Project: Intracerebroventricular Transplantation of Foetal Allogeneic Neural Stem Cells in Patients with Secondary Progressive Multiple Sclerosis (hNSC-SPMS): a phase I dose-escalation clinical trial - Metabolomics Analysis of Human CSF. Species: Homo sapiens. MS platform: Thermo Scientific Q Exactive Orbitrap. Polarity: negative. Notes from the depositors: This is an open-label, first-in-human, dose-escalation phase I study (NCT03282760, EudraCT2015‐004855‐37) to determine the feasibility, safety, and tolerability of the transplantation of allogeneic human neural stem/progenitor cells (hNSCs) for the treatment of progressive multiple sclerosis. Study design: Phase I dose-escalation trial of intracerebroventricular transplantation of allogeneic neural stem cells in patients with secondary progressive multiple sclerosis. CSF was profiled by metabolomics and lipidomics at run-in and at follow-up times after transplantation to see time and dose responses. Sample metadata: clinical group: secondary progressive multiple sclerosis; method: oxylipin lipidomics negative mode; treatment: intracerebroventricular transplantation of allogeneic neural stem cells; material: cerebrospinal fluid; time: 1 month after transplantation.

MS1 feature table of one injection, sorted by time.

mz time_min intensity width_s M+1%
251.096 2.89 3.1e4 7 -
249.978 2.89 1.9e5 70 -
369.174 2.90 5.0e4 2 -
281.176 2.90 2.9e4 2 -
118.926 2.91 5.4e4 5 -
127.039 2.94 2.8e4 5 -
289.070 2.94 3.4e4 4 -
209.082 2.94 3.1e4 3 -
130.983 2.95 3.9e4 146 -
222.085 2.95 2.4e4 10 -
325.166 2.96 2.5e4 6 -
255.103 2.96 3.1e4 2 -
304.040 2.97 4.1e4 5 -
161.893 2.98 4.0e4 73 -
269.140 2.98 2.4e4 5 -
223.376 2.98 2.3e4 7 -
273.171 2.98 6.2e4 12 19
473.239 3.00 7.7e4 3 27
427.234 3.00 2.5e4 3 -
247.170 3.00 2.9e4 2 -
291.161 3.00 2.5e4 2 -
304.965 3.01 2.5e4 2 -
377.004 3.02 2.6e4 3 -
221.082 3.03 2.0e5 5 -
199.133 3.03 8.5e4 90 -
302.005 3.03 7.7e4 3 -
282.995 3.03 6.4e4 3 -
303.003 3.03 5.9e4 2 -
347.011 3.03 5.8e4 2 -
281.137 3.03 3.5e4 8 -
127.039 3.05 2.7e4 3 -
211.133 3.05 2.5e4 45 -
299.187 3.06 3.3e4 8 -
114.935 3.07 2.0e4 55 -
375.025 3.08 2.0e5 3 26
357.014 3.08 9.6e4 4 26
205.988 3.08 2.0e4 57 -
118.926 3.09 5.2e4 5 -
287.045 3.09 2.2e4 3 -
229.144 3.09 1.2e5 7 14
291.016 3.10 8.0e4 2 -
413.975 3.10 5.4e4 2 -
300.044 3.10 4.5e4 2 -
439.153 3.10 3.5e4 8 -
359.022 3.10 3.1e4 2 -
315.058 3.11 2.3e5 2 -
173.118 3.11 9.4e4 23 -
351.035 3.11 8.9e4 2 -
403.946 3.11 8.6e4 2 25
316.057 3.11 4.5e4 3 -
353.031 3.11 3.9e4 3 -
317.054 3.11 3.7e4 2 -
385.021 3.11 2.9e4 3 -
365.035 3.11 2.9e4 2 -
489.235 3.11 2.2e4 2 -
239.092 3.11 5.4e4 3 -
195.102 3.11 1.9e4 4 -
237.113 3.12 9.6e4 3 15
116.920 3.12 4.6e4 85 -
223.375 3.12 2.5e4 5 -
249.113 3.13 5.9e4 5 -
127.039 3.13 2.5e4 4 -
222.679 3.14 2.0e4 12 -
221.118 3.16 1.2e5 7 -
289.106 3.16 3.4e4 7 -
118.926 3.16 5.3e4 11 -
223.134 3.20 2.4e5 2 12
473.239 3.20 1.8e5 3 25
427.234 3.20 1.2e5 3 22
463.211 3.20 3.7e4 2 -
215.165 3.20 5.4e4 12 -
315.181 3.21 7.4e4 4 18
209.154 3.23 1.3e5 3 14
253.145 3.23 6.9e4 4 -
321.132 3.23 2.1e4 3 -
283.155 3.23 3.3e4 3 -
217.112 3.24 3.2e4 61 -
193.086 3.27 2.2e5 3 7
527.250 3.27 6.0e4 2 -
427.032 3.27 3.5e4 3 -
135.047 3.27 3.3e4 65 -
271.192 3.27 2.7e4 11 -
403.946 3.27 1.6e5 3 21
300.026 3.27 6.7e4 6 -
372.973 3.27 5.6e4 3 -
255.054 3.27 5.0e4 3 -
521.083 3.27 3.8e4 95 -
271.228 3.27 3.4e4 136 -
405.027 3.27 3.3e4 2 -
285.207 3.27 2.9e4 11 -
204.940 3.27 2.6e4 40 -
359.003 3.27 2.5e4 2 -
226.029 3.27 2.1e4 4 -
222.125 3.27 2.1e4 11 -
369.174 3.27 2.0e4 2 -
285.942 3.27 2.0e4 62 -
300.043 3.28 2.7e5 3 9
316.057 3.28 2.0e5 3 -
434.991 3.28 1.3e5 2 36
686.013 3.28 1.1e5 2 66
413.975 3.28 1.1e5 3 -
301.041 3.28 1.0e5 3 -
208.975 3.28 8.9e4 2 -
371.975 3.28 8.1e4 3 -
370.977 3.28 7.5e4 3 -
684.036 3.28 7.2e4 1 50
292.015 3.28 6.4e4 3 -
228.983 3.28 6.4e4 2 -
359.022 3.28 5.7e4 3 -
301.023 3.28 5.5e4 6 -
240.064 3.28 5.2e4 5 -
431.031 3.28 5.0e4 3 -
453.012 3.28 4.5e4 2 -
559.997 3.28 4.0e4 2 -
399.010 3.28 3.9e4 2 -
215.004 3.28 3.7e4 3 -
282.995 3.28 3.3e4 4 -
383.033 3.28 3.3e4 2 -
463.957 3.28 2.9e4 3 -
355.029 3.28 2.9e4 2 -
438.965 3.28 2.9e4 2 -
127.039 3.28 2.8e4 4 -
405.053 3.28 2.7e4 1 -
408.933 3.28 2.7e4 2 -
486.950 3.28 2.5e4 1 -
415.014 3.28 2.4e4 2 -
343.052 3.28 2.3e4 1 -
280.989 3.28 2.2e4 9 -
385.024 3.28 2.7e5 2 22
320.033 3.28 2.5e5 2 11
287.045 3.28 1.9e5 2 -
375.025 3.28 1.3e5 2 31
357.015 3.28 1.2e5 2 -
272.992 3.28 1.2e5 2 -
419.960 3.28 1.1e5 2 -
301.006 3.28 1.1e5 2 -
180.973 3.28 1.1e5 73 -
421.084 3.28 9.7e4 2 25
418.962 3.28 9.3e4 2 -
527.021 3.28 9.1e4 1 40
454.981 3.28 9.1e4 1 36
154.946 3.28 8.5e4 2 -
227.986 3.28 7.8e4 2 -
321.030 3.28 7.1e4 2 -
400.989 3.28 7.0e4 2 -
461.960 3.28 6.9e4 2 -
245.996 3.28 5.9e4 2 -
420.958 3.28 5.8e4 2 -
364.931 3.28 5.1e4 1 -
296.512 3.28 5.1e4 2 -
297.580 3.28 5.0e4 2 -
385.012 3.28 4.7e4 2 -
416.962 3.28 4.7e4 2 -
446.994 3.28 4.6e4 2 -
397.003 3.28 4.6e4 2 -
293.013 3.28 4.6e4 3 -
246.994 3.28 4.4e4 2 -
561.976 3.28 4.4e4 2 56
436.970 3.28 4.3e4 2 -
507.030 3.28 4.2e4 1 -
446.085 3.28 3.9e4 116 -
156.980 3.28 3.7e4 73 -
393.053 3.28 3.6e4 2 -
358.014 3.28 3.4e4 2 -
222.679 3.28 3.3e4 5 -
468.977 3.28 3.1e4 2 -
377.004 3.28 3.1e4 1 -
210.955 3.28 3.0e4 2 -
368.977 3.28 3.0e4 2 -
421.958 3.28 2.9e4 1 -
487.948 3.28 2.9e4 3 -
367.034 3.28 2.7e4 2 -
345.032 3.28 2.7e4 2 -
431.123 3.28 2.7e4 86 -
409.932 3.28 2.6e4 2 -
228.966 3.28 2.6e4 2 -
410.930 3.28 2.4e4 1 -
227.165 3.29 1.0e5 8 17
359.085 3.29 2.9e4 4 -
427.234 3.30 4.2e4 3 -
261.099 3.30 3.2e4 11 -
473.239 3.31 8.2e4 2 31
247.170 3.31 5.9e4 2 -
178.948 3.31 2.3e4 88 -
463.211 3.31 2.2e4 2 -
177.091 3.33 3.4e4 5 -
137.026 3.33 2.3e4 68 -
127.039 3.36 2.5e4 4 -
329.234 3.37 1.9e5 4 -
257.176 3.37 3.8e4 96 -
162.893 3.37 1.1e5 149 -
355.028 3.38 2.8e5 6 -
146.922 3.38 1.0e5 87 -
655.160 3.38 2.7e5 190 -
656.160 3.38 1.9e5 155 -
307.047 3.38 1.7e5 1 -
225.378 3.39 2.6e5 3 -
221.048 3.39 2.3e5 3 -
224.674 3.39 2.3e5 4 -
222.318 3.39 1.5e5 3 -
373.953 3.39 1.4e5 10 -
159.065 3.39 1.1e5 4 -
411.238 3.39 3.1e5 2 -
203.060 3.39 1.6e5 58 -
158.978 3.39 1.5e5 90 -
285.082 3.39 1.1e5 4 -
150.008 3.40 2.7e5 3 -
243.035 3.40 2.6e5 3 -
357.014 3.40 2.3e5 3 -
351.034 3.40 2.1e5 3 -
192.980 3.40 1.9e5 3 -
381.966 3.40 1.6e5 5 -
225.757 3.40 1.6e5 3 -
284.085 3.40 1.5e5 3 -
657.158 3.40 1.3e5 131 -
593.122 3.40 1.2e5 33 -
365.034 3.40 1.2e5 2 -
382.950 3.40 8.9e4 2 -
118.925 3.40 7.5e4 5 -
463.234 3.41 2.3e5 3 -
164.926 3.41 1.9e5 95 -
150.987 3.41 1.7e5 3 -
135.047 3.41 1.3e5 2 -
600.026 3.41 9.9e4 4 -
375.024 3.41 1.3e5 3 -
530.043 3.41 1.1e5 4 -
464.113 3.42 2.1e5 207 -
223.677 3.42 2.0e5 2 -
277.034 3.42 1.6e5 3 -
390.286 3.42 8.8e4 1 -
164.082 3.42 5.1e4 5 -
779.365 3.42 1.1e5 2 -
114.933 3.42 6.9e4 27 -
201.113 3.43 4.5e4 32 -
582.141 3.43 1.3e5 148 -
729.178 3.43 1.1e5 28 -
363.043 3.43 7.7e4 2 -
125.071 3.43 5.5e4 4 -
173.117 3.44 7.0e4 38 -
382.002 3.44 6.5e4 7 -
433.964 3.44 5.6e4 5 -
154.086 3.44 7.6e4 57 -
118.925 3.44 7.6e4 2 -
137.071 3.44 7.1e4 27 -
430.006 3.44 6.9e4 2 -
148.918 3.44 5.4e4 2 -
108.044 3.44 5.3e4 3 -
151.050 3.44 5.1e4 2 -
398.034 3.44 4.4e4 2 -
224.379 3.45 1.7e5 2 -
583.138 3.45 8.9e4 37 -
134.893 3.45 7.6e4 20 -
121.039 3.45 6.1e4 37 -
131.034 3.45 5.7e4 3 -
134.046 3.45 4.9e4 11 -
181.097 3.45 4.5e4 22 -
431.123 3.45 3.6e4 3 -
595.121 3.45 3.6e4 38 -
171.065 3.45 3.3e4 28 -
499.090 3.45 9.9e4 19 -
223.681 3.45 8.7e4 3 -
192.928 3.46 6.2e4 22 -
302.985 3.46 5.9e4 2 -
658.158 3.46 4.6e4 37 -
137.023 3.46 3.8e4 6 -
141.054 3.46 2.6e4 3 -
243.160 3.46 1.9e5 4 15
162.892 3.46 1.0e5 26 -
155.081 3.46 6.7e4 25 -
216.853 3.46 4.5e4 12 -
169.097 3.46 3.9e4 5 -
285.126 3.46 3.8e4 3 -
376.024 3.46 3.1e4 3 -
552.149 3.46 2.9e4 3 -
142.995 3.46 2.3e4 7 -
166.086 3.47 4.5e4 9 -
239.161 3.47 3.7e4 2 -
261.942 3.47 3.0e4 5 -
494.109 3.47 7.4e4 2 -
500.091 3.47 4.0e4 4 -
242.175 3.47 3.2e4 9 -
102.932 3.47 2.7e4 8 -
365.922 3.47 2.6e4 6 -
118.931 3.47 2.6e4 20 -
646.132 3.47 2.4e4 12 -
310.931 3.47 2.3e4 2 -
659.157 3.47 2.0e4 15 -
238.671 3.48 1.3e5 2 -
346.054 3.48 9.8e4 2 -
730.179 3.48 5.7e4 57 -
222.932 3.48 5.5e4 2 -
215.128 3.48 4.6e4 27 -
138.055 3.48 4.3e4 9 -
185.042 3.48 3.1e4 6 -
745.139 3.48 2.8e4 22 -
146.081 3.48 2.6e4 12 -
178.977 3.49 6.2e4 14 -
161.893 3.49 4.8e4 25 -
127.086 3.49 4.3e4 25 -
142.050 3.49 2.5e4 21 -
113.023 3.49 2.1e4 33 -
158.081 3.49 2.1e4 33 -
187.097 3.49 1.3e5 23 -
126.055 3.49 7.2e4 59 -
180.972 3.49 6.9e4 13 -
123.901 3.49 3.4e4 10 -
132.922 3.49 3.3e4 12 -
144.044 3.49 3.2e4 16 -
183.077 3.49 2.8e4 11 -
178.948 3.49 2.2e4 8 -
130.050 3.49 2.1e4 2 -
671.100 3.49 2.0e4 32 -
584.139 3.50 3.2e4 15 -
202.939 3.50 2.2e4 22 -
260.916 3.50 2.1e4 4 -
187.133 3.50 1.1e5 7 -
124.050 3.50 3.7e4 23 -
180.923 3.50 3.2e4 6 -
255.122 3.50 2.8e4 4 -
647.129 3.50 2.6e4 10 -
172.097 3.50 2.0e4 11 -
373.045 3.51 2.3e5 3 28
573.109 3.51 4.2e4 17 -
171.019 3.51 3.4e4 27 -
144.922 3.51 3.3e4 14 -
114.935 3.51 2.4e4 11 -
522.083 3.51 2.3e4 7 -
239.164 3.51 2.2e4 10 -
270.207 3.51 6.0e4 2 -
283.192 3.51 4.5e4 9 -
165.018 3.51 3.9e4 26 -
267.929 3.51 2.3e4 13 -
176.082 3.51 2.2e4 15 -
445.296 3.52 3.0e4 3 -
645.131 3.52 2.8e4 22 -
443.280 3.52 2.7e4 2 -
185.081 3.53 3.5e4 38 -
239.903 3.53 2.2e4 11 -
221.983 3.53 2.0e4 11 -
249.978 3.53 1.6e5 16 -
193.926 3.53 4.9e4 18 -
235.926 3.53 4.3e4 13 -
235.944 3.53 3.7e4 12 -
227.128 3.54 4.4e4 9 -
207.931 3.54 2.0e4 11 -
161.961 3.54 1.9e4 21 -
255.160 3.54 4.4e4 3 -
209.117 3.54 2.0e4 7 -
289.937 3.55 1.2e5 21 -
118.926 3.55 5.4e4 7 -
146.938 3.55 3.8e4 16 -
214.153 3.55 2.0e4 7 -
375.024 3.55 1.0e5 4 23
303.989 3.55 1.0e5 20 -
149.936 3.55 7.0e4 22 -
199.940 3.55 3.7e4 20 -
279.908 3.55 3.1e4 10 -
213.113 3.55 3.0e4 8 -
253.955 3.55 2.5e4 9 -
163.087 3.55 2.4e4 22 -
130.050 3.55 2.0e4 43 -
431.265 3.56 4.3e4 2 -
215.053 3.56 3.5e4 16 -
182.082 3.56 2.8e4 55 -
223.375 3.57 2.7e5 6 -
159.893 3.57 7.2e4 26 -
498.093 3.57 6.8e4 25 -
156.894 3.57 6.3e4 25 -
135.044 3.57 5.8e4 23 -
169.086 3.57 2.6e4 42 -
150.055 3.57 2.2e4 24 -
206.972 3.57 2.0e4 13 -
459.203 3.57 1.9e5 2 21
222.683 3.57 1.9e5 3 -
238.677 3.57 8.7e4 4 -
309.171 3.57 7.4e4 2 -
191.107 3.57 4.3e4 4 -
405.090 3.57 2.7e4 4 -
190.928 3.57 2.6e4 13 -
319.034 3.57 2.1e4 2 -
515.121 3.58 1.5e5 2 16
211.133 3.58 5.5e4 5 -
227.011 3.58 3.9e4 4 -
292.995 3.58 3.6e4 4 -
505.093 3.58 3.1e4 2 -
583.110 3.58 2.2e4 1 -
354.031 3.58 2.1e4 2 -
227.004 3.58 3.1e5 4 -
351.034 3.58 1.5e5 4 24
245.947 3.58 2.7e4 15 -
255.135 3.58 2.2e4 16 -
184.097 3.58 2.0e4 35 -
158.892 3.59 4.3e4 25 -
229.180 3.59 3.9e4 3 -
228.003 3.59 3.0e4 3 -
238.671 3.60 7.5e4 5 -
316.057 3.60 2.3e4 3 -
113.071 3.60 2.3e5 54 -
222.678 3.60 1.7e5 5 -
315.058 3.60 1.1e5 4 -
